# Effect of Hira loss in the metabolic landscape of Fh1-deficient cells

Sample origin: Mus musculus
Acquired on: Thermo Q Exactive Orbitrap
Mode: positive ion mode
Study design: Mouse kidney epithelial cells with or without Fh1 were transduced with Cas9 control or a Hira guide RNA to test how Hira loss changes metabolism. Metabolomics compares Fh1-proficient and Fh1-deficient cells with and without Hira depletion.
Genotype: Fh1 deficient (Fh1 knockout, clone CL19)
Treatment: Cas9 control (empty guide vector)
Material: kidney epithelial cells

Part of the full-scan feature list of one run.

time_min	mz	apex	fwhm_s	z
16.80	442.875	2.5e5	10	-
16.82	592.802	2.3e6	11	-
16.82	698.792	2.0e6	11	-
16.82	658.774	1.9e6	10	1
16.82	720.774	1.4e6	9	1
16.82	769.811	1.2e6	9	-
16.82	782.775	1.1e6	10	-
16.82	760.793	1.1e6	11	-
16.82	643.838	9.2e5	10	-
16.82	804.757	8.9e5	11	-
16.82	742.756	6.1e5	9	-
16.82	186.957	5.7e5	15	-
16.82	707.810	5.6e5	9	-
16.82	601.846	5.5e5	8	-
16.82	875.774	3.7e5	7	-
16.82	687.802	3.7e5	6	-
16.82	526.831	3.5e5	13	-
16.82	813.774	3.4e5	8	-
16.82	79.724	3.3e5	14	-
16.82	292.920	2.8e5	9	-
16.82	87.977	2.7e5	8	-
16.82	248.931	2.6e5	8	-
16.82	85.219	2.6e5	9	-
16.82	854.294	2.4e5	7	-
16.82	855.766	2.1e5	6	-
16.83	420.867	2.4e6	11	-
16.83	822.793	2.3e6	10	1
16.83	354.895	1.6e6	11	-
16.83	309.203	1.4e6	21	-
16.83	811.802	1.2e6	8	-
16.83	862.812	1.1e6	10	-
16.83	727.820	1.0e6	9	-
16.83	764.738	9.7e5	9	-
16.83	842.803	9.1e5	9	-
16.83	853.793	8.8e5	8	-
16.83	895.785	7.8e5	7	-
16.83	185.115	7.4e5	18	-
16.83	780.801	6.9e5	9	-
16.83	749.801	6.8e5	7	-
16.83	826.739	6.8e5	9	-
16.83	864.783	6.3e5	9	-
16.83	590.856	5.3e5	9	-
16.83	791.792	4.8e5	10	-
16.83	541.820	4.5e5	5	-
16.83	266.897	4.1e5	16	-
16.83	634.819	4.0e5	9	-
16.83	789.821	4.0e5	7	-
16.83	873.802	3.7e5	5	-
16.83	843.304	3.4e5	7	-
16.83	550.837	3.2e5	6	-
16.83	236.933	2.7e5	10	-
16.83	84.963	2.6e5	10	-
16.85	778.829	2.2e6	11	-
16.85	758.819	1.4e6	9	-
16.85	169.980	1.4e6	15	-
16.85	209.973	1.2e6	15	-
16.85	674.838	1.2e6	8	-
16.85	685.829	1.1e6	8	-
16.85	128.960	1.1e6	14	-
16.85	102.974	1.1e6	11	-
16.85	157.083	8.6e5	20	-
16.85	705.837	8.1e5	5	-
16.85	104.008	8.0e5	17	-
16.85	147.998	7.3e5	15	-
16.85	170.950	6.7e5	14	-
16.85	621.855	6.5e5	5	-
16.85	350.987	6.4e5	21	-
16.85	747.829	6.2e5	8	-
16.85	844.775	6.2e5	10	-
16.85	528.888	5.4e5	10	-
16.85	663.847	4.4e5	7	-
16.85	718.801	4.3e5	8	-
16.85	831.811	4.1e5	5	-
16.85	84.911	3.4e5	10	-
16.85	675.340	3.3e5	6	-
16.85	204.923	3.2e5	15	-
16.85	667.792	3.2e5	11	-
16.85	559.857	3.1e5	8	-
16.85	815.749	2.8e5	8	-
16.85	656.801	2.8e5	7	-
16.85	302.905	2.7e5	9	-
16.85	528.855	2.5e5	6	-
16.85	751.775	2.4e5	9	-
16.85	74.228	2.3e5	11	-
16.85	171.099	2.2e5	11	-
16.87	581.837	5.6e5	8	-
16.87	128.963	4.5e5	14	-
16.87	342.886	4.5e5	13	-
16.87	665.819	3.7e5	9	-
16.87	802.783	2.7e5	8	-
16.87	539.846	2.6e5	3	-
16.87	699.796	2.1e5	8	-
16.89	348.990	6.8e5	18	-
16.91	710.820	7.6e5	9	-
16.91	651.823	2.7e5	6	-
16.93	128.949	1.2e6	6	-
16.93	732.803	1.0e6	7	-
16.93	670.802	9.7e5	7	-
16.93	692.784	6.5e5	8	-
16.93	816.785	6.4e5	7	-
16.93	630.784	5.6e5	6	-
16.93	754.785	5.2e5	7	-
16.93	652.766	4.2e5	7	-
16.93	794.802	3.5e5	8	-
16.93	674.747	3.4e5	6	-
16.93	838.767	3.0e5	5	-
16.93	776.766	2.2e5	6	-
16.95	480.856	2.3e6	8	-
16.95	440.838	2.1e6	7	-
16.95	462.820	1.9e6	8	-
16.95	564.839	1.8e6	8	-
16.95	502.838	1.8e6	8	-
16.95	648.821	1.3e6	8	-
16.95	586.821	1.1e6	8	-
16.95	524.820	1.0e6	8	-
16.95	568.784	1.0e6	7	-
16.95	502.812	9.1e5	8	-
16.95	626.839	7.8e5	8	-
16.95	608.802	7.6e5	7	-
16.95	546.802	6.8e5	7	-
16.95	458.874	5.7e5	8	-
16.95	436.841	5.0e5	7	-
16.95	144.920	4.4e5	8	-
16.95	374.866	4.4e5	8	-
16.95	714.766	3.7e5	7	-
16.95	398.846	3.1e5	5	-
16.95	608.776	3.0e5	7	-
16.95	770.758	2.5e5	6	-
16.95	420.854	2.4e5	5	-
16.95	482.856	2.4e5	7	-
16.95	736.749	2.0e5	6	-
16.97	224.912	2.3e6	8	-
16.97	228.007	1.8e6	9	-
16.97	330.876	8.6e5	7	-
16.97	374.892	6.5e5	8	-
16.97	518.787	5.4e5	6	-
16.97	748.776	4.8e5	6	-
16.97	686.776	4.3e5	6	-
16.97	584.757	4.3e5	5	-
16.97	832.758	4.0e5	5	-
16.97	624.776	3.8e5	6	-
16.97	182.949	2.8e5	23	-
16.97	562.777	2.8e5	6	-
16.97	708.757	2.5e5	6	-
16.97	730.741	2.4e5	5	-
16.97	267.999	2.3e5	5	-
16.97	498.829	2.0e5	6	-
16.97	270.900	2.0e5	8	-
16.99	372.829	2.3e6	8	-
16.99	228.910	2.0e6	9	-
16.99	412.822	1.5e6	7	-
16.99	558.831	1.2e6	8	-
16.99	496.830	1.2e6	8	-
16.99	434.830	1.1e6	8	-
16.99	518.812	9.9e5	7	-
16.99	580.812	9.4e5	7	-
16.99	478.794	9.2e5	7	-
16.99	456.812	6.9e5	8	-
16.99	664.794	6.4e5	7	-
16.99	602.794	5.7e5	6	-
16.99	240.886	4.7e5	9	-
16.99	642.812	4.1e5	7	-
16.99	540.794	3.8e5	7	-
16.99	726.793	3.8e5	8	-
16.99	314.890	3.5e5	8	-
16.99	374.827	3.4e5	6	-
16.99	346.850	2.9e5	5	-
16.99	618.768	2.8e5	6	-
16.99	702.751	2.4e5	6	-
17.01	412.848	1.5e6	7	-
17.01	284.876	1.1e6	8	-
17.01	244.883	1.0e6	9	-
17.01	388.803	9.3e5	7	-
17.01	122.945	8.4e5	10	-
17.01	512.804	6.6e5	7	-
17.01	308.856	6.5e5	7	-
17.01	574.804	6.1e5	7	-
17.01	596.786	6.0e5	6	-
17.01	494.767	5.8e5	5	-
17.01	474.848	5.2e5	7	-
17.01	450.804	4.4e5	8	-
17.01	472.786	4.2e5	6	-
17.01	390.866	3.6e5	7	-
17.01	534.786	3.3e5	8	-
17.01	680.768	3.3e5	6	-
17.01	658.787	3.1e5	3	-
17.01	764.750	2.9e5	6	-
17.01	560.829	2.5e5	7	-
17.01	242.878	2.0e5	7	-
17.01	534.760	2.0e5	5	-
17.03	322.832	1.6e6	8	-
17.03	366.822	1.2e6	8	-
17.03	80.954	9.2e5	12	-
17.03	428.822	6.9e5	8	-
17.03	428.796	6.2e5	7	-
17.03	79.990	4.4e5	13	-
17.03	330.864	3.3e5	9	-
17.03	368.819	3.0e5	6	-
17.03	490.822	2.8e5	7	-
17.03	590.778	2.6e5	7	-
